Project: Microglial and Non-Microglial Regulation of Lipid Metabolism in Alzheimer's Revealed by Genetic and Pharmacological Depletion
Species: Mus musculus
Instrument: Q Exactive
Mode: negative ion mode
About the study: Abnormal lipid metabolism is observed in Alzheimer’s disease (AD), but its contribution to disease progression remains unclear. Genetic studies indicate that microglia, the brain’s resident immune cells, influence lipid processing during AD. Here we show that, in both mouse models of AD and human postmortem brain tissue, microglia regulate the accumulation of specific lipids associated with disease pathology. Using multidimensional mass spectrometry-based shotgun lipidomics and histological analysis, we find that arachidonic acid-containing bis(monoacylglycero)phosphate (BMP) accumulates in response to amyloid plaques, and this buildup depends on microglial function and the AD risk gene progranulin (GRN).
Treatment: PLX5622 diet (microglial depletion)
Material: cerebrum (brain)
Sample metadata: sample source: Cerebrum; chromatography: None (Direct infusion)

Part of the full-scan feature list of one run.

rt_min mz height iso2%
0.72 859.522 2.4e5 -
0.72 814.559 2.4e5 -
0.72 812.541 2.1e5 -
0.72 797.531 2.1e5 -
0.72 830.532 1.9e5 -
0.72 736.986 1.8e5 -
0.72 747.477 1.7e5 -
0.72 785.551 1.6e5 -
0.72 794.546 1.4e5 -
0.72 735.978 1.4e5 -
0.72 727.507 1.4e5 -
0.72 746.485 1.4e5 -
0.72 933.920 1.1e5 -
0.72 709.369 1.1e5 -
0.72 565.518 1.0e5 -
0.72 967.922 9.0e4 -
0.72 720.516 8.6e4 -
0.72 748.986 1.8e5 -
0.72 833.928 1.0e5 -
0.72 710.431 9.6e4 -
0.72 703.299 9.4e4 -
0.72 826.548 9.2e4 -
0.73 600.511 9.9e4 -
0.75 909.547 2.8e5 -
0.75 749.492 2.8e5 -
0.75 973.781 2.6e5 -
0.75 842.588 1.9e5 -
0.75 773.993 1.6e5 -
0.75 913.528 1.4e5 -
0.75 739.505 1.4e5 -
0.75 876.621 1.3e5 -
0.75 821.543 1.3e5 -
0.75 776.940 9.1e4 -
0.76 991.915 1.3e5 -
0.76 784.986 9.2e4 -
0.78 892.615 1.7e5 -
0.78 836.575 1.6e5 -
0.78 887.608 1.2e5 -
0.78 997.825 9.4e4 -
0.79 888.621 2.4e6 -
0.79 779.515 1.1e6 -
0.79 890.637 6.1e5 -
0.79 878.600 3.5e5 17
0.79 907.635 2.4e5 -
0.79 762.506 2.1e5 -
0.79 751.001 2.0e5 -
0.79 739.001 1.9e5 -
0.79 806.544 1.6e5 -
0.79 723.978 1.2e5 -
0.79 727.545 1.0e5 -
0.79 713.994 8.7e4 -
0.79 859.471 8.6e4 -
0.80 865.499 3.0e5 -
0.80 620.417 2.5e5 -
0.80 905.619 2.2e5 -
0.80 802.558 2.0e5 -
0.80 772.396 1.7e5 -
0.80 760.985 1.7e5 -
0.80 724.986 1.7e5 -
0.80 806.528 1.6e5 -
0.80 813.547 1.2e5 -
0.80 844.605 1.1e5 -
0.80 604.324 9.7e4 -
0.80 807.499 9.2e4 -
0.80 874.605 9.1e4 -
0.80 862.555 8.8e4 -
0.83 723.476 1.1e5 -
0.84 812.540 1.6e5 -
0.84 772.986 1.2e5 -
0.84 941.802 1.1e5 -
0.85 904.616 3.3e5 -
0.85 862.605 2.4e5 -
0.85 737.994 2.1e5 -
0.85 709.438 1.5e5 -
0.85 776.557 9.8e4 -
0.85 659.548 9.7e4 -
0.85 744.552 9.4e4 -
0.85 742.537 9.0e4 -
0.85 834.560 1.3e5 -
0.85 798.535 1.2e5 -
0.85 867.929 1.2e5 -
0.87 876.428 9.2e4 -
0.91 812.540 1.7e5 -
0.91 564.534 1.2e5 -
0.92 778.573 1.3e5 -
1.02 891.641 4.0e5 -
1.02 728.557 1.8e5 -
1.02 778.573 1.3e5 -
1.02 792.542 1.2e5 -
1.02 716.521 1.2e5 -
1.02 754.572 1.1e5 -
1.03 943.538 2.2e5 -
1.03 726.438 9.0e4 -
1.04 749.993 3.1e5 -
1.04 834.565 1.0e5 -
1.04 776.557 9.9e4 -
1.04 774.496 9.5e4 -
1.05 812.541 1.9e5 -
1.05 844.605 1.1e5 -
1.08 812.540 2.3e5 -
1.10 727.508 1.6e5 -
1.13 732.480 1.4e5 -
1.13 857.465 7.6e5 -
1.13 687.477 5.1e5 -
1.13 887.476 3.9e5 -
1.13 875.926 2.1e5 -
1.13 736.483 2.0e5 -
1.13 812.540 2.0e5 -
1.13 643.381 1.6e5 -
1.13 806.544 1.6e5 -
1.13 974.785 1.5e5 -
1.13 860.590 1.5e5 -
1.13 834.560 1.5e5 -
1.13 751.545 1.4e5 -
1.13 864.566 1.4e5 -
1.13 812.578 1.1e5 -
1.13 764.522 1.1e5 -
1.13 659.548 1.0e5 -
1.13 759.535 9.1e4 -
1.13 776.557 8.9e4 -
1.15 906.632 4.8e5 -
1.16 726.542 2.3e5 -
1.20 658.380 9.9e5 -
1.20 659.945 2.5e5 -
1.20 888.479 2.1e5 -
1.20 812.540 2.1e5 -
1.20 675.939 2.0e5 -
1.20 808.929 1.6e5 -
1.20 688.481 1.6e5 -
1.20 576.952 1.5e5 -
1.20 626.949 1.5e5 -
1.20 815.562 1.4e5 -
1.20 859.931 1.1e5 -
1.20 650.941 9.6e4 -
1.20 742.937 2.8e5 -
1.20 708.935 1.0e5 -
1.24 564.534 1.4e5 -
1.24 784.484 1.1e5 -
1.24 693.443 9.7e4 -
1.25 942.924 1.3e5 -
1.25 941.918 1.1e5 -
1.25 713.492 8.6e4 -
1.26 917.925 9.7e4 -
1.26 593.448 9.0e4 -
1.29 825.930 2.2e5 -
1.33 790.535 6.5e5 -
1.33 766.537 5.4e5 -
1.33 774.542 5.2e5 20
1.33 750.542 3.1e5 -
1.33 746.510 3.0e5 -
1.33 762.506 2.6e5 -
1.33 772.526 2.0e5 -
1.33 858.925 1.5e5 -
1.33 749.530 1.4e5 -
1.33 834.581 1.2e5 -
1.33 852.573 1.1e5 -
1.33 892.643 1.1e5 -
1.33 727.545 9.8e4 -
1.33 776.435 9.1e4 -
1.33 623.525 9.0e4 -
1.33 944.541 1.3e5 -
1.33 809.935 1.1e5 -
1.33 913.528 1.1e5 -
1.33 684.539 9.2e4 -
1.34 917.486 1.5e5 -
1.34 674.396 1.1e5 -
1.37 700.525 1.2e5 -
1.37 728.557 1.1e5 -
1.40 642.944 3.3e5 -
1.40 610.449 9.3e4 -
1.40 709.941 1.7e5 -
1.47 975.919 1.4e5 -
1.47 890.637 4.6e5 -
1.47 791.538 3.1e5 -
1.47 762.506 2.0e5 -
1.47 564.534 1.5e5 -
1.47 782.432 1.3e5 -
1.47 909.424 1.2e5 -
1.47 834.581 1.1e5 -
1.47 722.512 9.6e4 -
1.49 958.919 2.1e5 -
1.49 973.548 1.3e5 -
1.49 689.393 1.1e5 -
1.50 806.544 1.1e5 -
1.64 905.619 1.6e5 -
1.64 866.502 1.2e5 -
1.64 728.557 1.2e5 -
1.64 863.608 9.7e4 -
1.65 774.542 3.7e5 27
1.65 860.589 1.3e5 -
1.65 778.573 1.3e5 -
1.65 564.534 1.1e5 -
1.65 749.531 8.6e4 -
1.69 791.538 4.2e5 -
1.69 904.616 3.1e5 -
1.69 742.537 1.3e5 -
1.70 812.541 1.7e5 -
1.70 684.539 9.3e4 -
1.76 812.540 1.4e5 -
1.77 692.940 3.1e5 -
1.77 821.514 1.4e5 -
1.77 734.939 9.5e4 -
1.77 787.566 9.3e4 -
1.78 827.455 4.8e5 -
1.78 890.637 4.3e5 -
1.78 862.605 1.7e5 -
1.78 817.577 1.7e5 -
1.78 812.542 1.5e5 -
1.78 785.551 1.5e5 -
1.78 973.781 1.4e5 -
1.78 858.496 1.3e5 -
1.78 917.486 1.3e5 -
1.78 836.575 1.3e5 -
1.78 752.370 1.2e5 -
1.78 944.541 1.1e5 -
1.78 861.547 1.0e5 -
1.78 815.562 9.0e4 -
1.78 834.560 8.7e4 -
1.85 728.556 1.1e5 -
1.88 603.321 4.6e5 -
1.88 725.936 2.0e5 -
1.88 725.490 1.1e5 -
1.88 739.505 1.1e5 -
1.88 774.526 9.2e4 -
1.88 728.009 1.5e5 -
1.88 921.848 9.8e4 -
1.97 853.844 1.7e5 -
1.97 620.919 9.3e4 -
2.01 812.541 1.4e5 -
2.02 750.542 3.3e5 -
2.02 904.616 2.8e5 -
2.02 726.542 2.7e5 -
2.02 762.506 2.4e5 -
2.02 728.557 1.5e5 -
2.02 792.541 1.1e5 -
2.02 778.573 1.1e5 -
2.02 776.558 1.1e5 -
2.02 742.537 1.0e5 -
2.02 749.530 1.0e5 -
2.02 767.540 3.2e5 -
2.02 764.522 1.1e5 -
2.02 744.552 1.1e5 -
2.08 878.600 3.0e5 -
2.08 973.781 1.4e5 -
2.08 564.534 1.4e5 -
2.08 778.573 1.0e5 -
2.08 876.621 1.0e5 -
2.08 888.621 1.6e6 -
2.08 790.534 7.4e5 -
2.08 766.537 5.8e5 -
2.08 774.542 4.9e5 -
2.08 890.637 4.6e5 -
2.08 746.510 3.4e5 -
2.08 906.632 3.2e5 -
2.08 751.545 1.6e5 -
2.08 763.509 1.5e5 -
2.08 754.573 1.1e5 -
2.08 700.525 1.0e5 -
2.09 862.605 1.6e5 -
2.09 742.537 1.1e5 -
2.09 806.544 1.1e5 -
2.09 684.539 9.6e4 -
2.10 772.526 1.9e5 -
2.10 879.604 1.9e5 -
2.10 812.540 1.4e5 -
2.10 716.521 1.1e5 -
2.10 892.616 1.1e5 -
2.10 834.560 9.7e4 -
2.10 709.438 8.9e4 -
2.10 721.499 8.6e4 -
2.22 925.923 1.6e5 -
2.22 812.540 1.3e5 -
2.26 812.543 1.3e5 -
2.42 916.849 1.1e5 -
2.44 772.484 1.3e5 -
2.45 890.637 4.8e5 -
2.45 982.840 2.6e5 -
2.45 812.542 2.3e5 -
2.45 862.605 2.2e5 -
2.45 797.531 1.9e5 -
2.45 907.635 1.6e5 -
2.45 749.476 1.6e5 -
2.45 859.521 1.5e5 -
2.45 879.604 1.5e5 -
2.45 727.507 1.4e5 -
2.45 817.577 1.4e5 -
2.45 850.548 1.3e5 -
2.45 591.476 1.3e5 -
2.45 975.919 1.3e5 -
2.45 834.559 1.1e5 -
2.45 695.476 1.0e5 -
2.45 812.578 1.0e5 -
2.45 836.575 1.0e5 -
2.45 723.476 9.6e4 -
2.46 900.924 8.8e4 -
2.47 790.550 2.6e5 -
2.47 864.566 1.4e5 -
2.47 866.501 1.2e5 -
2.47 913.528 1.1e5 -
2.48 886.605 1.8e5 -
2.48 751.001 1.8e5 -
2.48 759.938 1.7e5 -
2.48 808.512 1.5e5 -
2.48 785.551 1.4e5 -
2.48 834.582 1.3e5 -
2.48 725.993 1.1e5 -
2.48 972.832 8.8e4 -
2.49 919.835 8.9e4 -
2.50 857.465 7.2e5 15
2.50 748.473 5.0e5 -
2.50 953.837 4.3e5 -
2.50 887.476 3.9e5 16
2.50 802.558 1.6e5 -
2.50 830.532 1.5e5 -
2.50 703.403 1.5e5 -
2.50 732.479 1.4e5 -
2.50 917.486 1.3e5 -
2.50 973.548 1.3e5 -
2.50 973.781 1.3e5 -
2.50 759.464 1.2e5 -
2.50 991.914 1.1e5 -
2.50 684.539 1.1e5 -
2.50 813.547 1.1e5 -
2.50 809.515 1.0e5 -
2.50 598.359 9.4e4 -
2.50 822.525 9.2e4 -
2.50 997.825 9.0e4 -
2.50 587.318 9.0e4 -
2.51 885.547 5.9e6 -
2.51 572.307 5.5e6 -
2.51 686.474 2.4e6 11
2.51 986.835 2.2e6 -
2.51 888.621 1.8e6 -
2.51 628.369 1.7e6 -
2.51 790.535 1.6e6 15
2.51 602.317 1.4e6 -
2.51 591.401 1.3e6 5
2.51 766.537 1.3e6 13
2.51 774.542 1.2e6 -
2.51 701.510 9.0e5 8
2.51 673.479 8.9e5 6
2.51 619.414 8.5e5 -
2.51 779.515 7.9e5 -
2.51 746.511 7.5e5 -
2.51 747.515 7.0e5 -
2.51 750.542 5.9e5 -
2.51 762.506 4.9e5 -
2.51 726.542 4.8e5 -
2.51 771.392 4.2e5 -
2.51 659.384 3.8e5 -
2.51 772.526 3.7e5 -
2.51 723.495 3.6e5 34
2.51 765.528 3.6e5 -
2.51 892.928 3.4e5 -
2.51 863.563 3.3e5 -
2.51 906.632 3.3e5 -
2.51 773.531 3.3e5 -
2.51 878.601 3.1e5 -
2.51 992.922 3.1e5 -
2.51 673.392 3.0e5 -
2.51 741.382 3.0e5 -
2.51 904.616 3.0e5 -
2.51 887.845 3.0e5 -
2.51 826.938 2.9e5 -
2.51 761.491 2.9e5 -
2.51 926.931 2.9e5 -
2.51 728.558 2.9e5 33
2.51 792.934 2.7e5 -
2.51 828.459 2.6e5 -
2.51 891.641 2.6e5 -
2.51 833.515 2.5e5 -
2.51 742.937 2.5e5 -
2.51 737.492 2.4e5 -
2.51 699.495 2.4e5 -
2.51 700.525 2.3e5 -
2.51 775.933 2.3e5 -
2.51 742.537 2.3e5 -
2.51 744.553 2.3e5 -
2.51 632.328 2.3e5 -
2.51 764.522 2.3e5 -
2.51 761.514 2.3e5 -
2.51 776.559 2.3e5 -
2.51 909.547 2.2e5 29
2.51 943.538 2.2e5 -
2.51 643.381 2.1e5 -
2.51 748.986 2.1e5 -
2.51 725.936 2.1e5 -
2.51 736.484 2.1e5 -
2.51 778.573 2.1e5 -
2.51 722.510 2.0e5 -
2.51 716.521 2.0e5 -
2.51 881.516 1.9e5 -
2.51 721.335 1.8e5 -
2.51 908.922 1.8e5 -
2.51 564.534 1.8e5 -
2.51 735.477 1.8e5 -
2.51 724.986 1.7e5 -
2.51 760.485 1.7e5 -
2.51 739.506 1.7e5 -
2.51 794.568 1.6e5 -
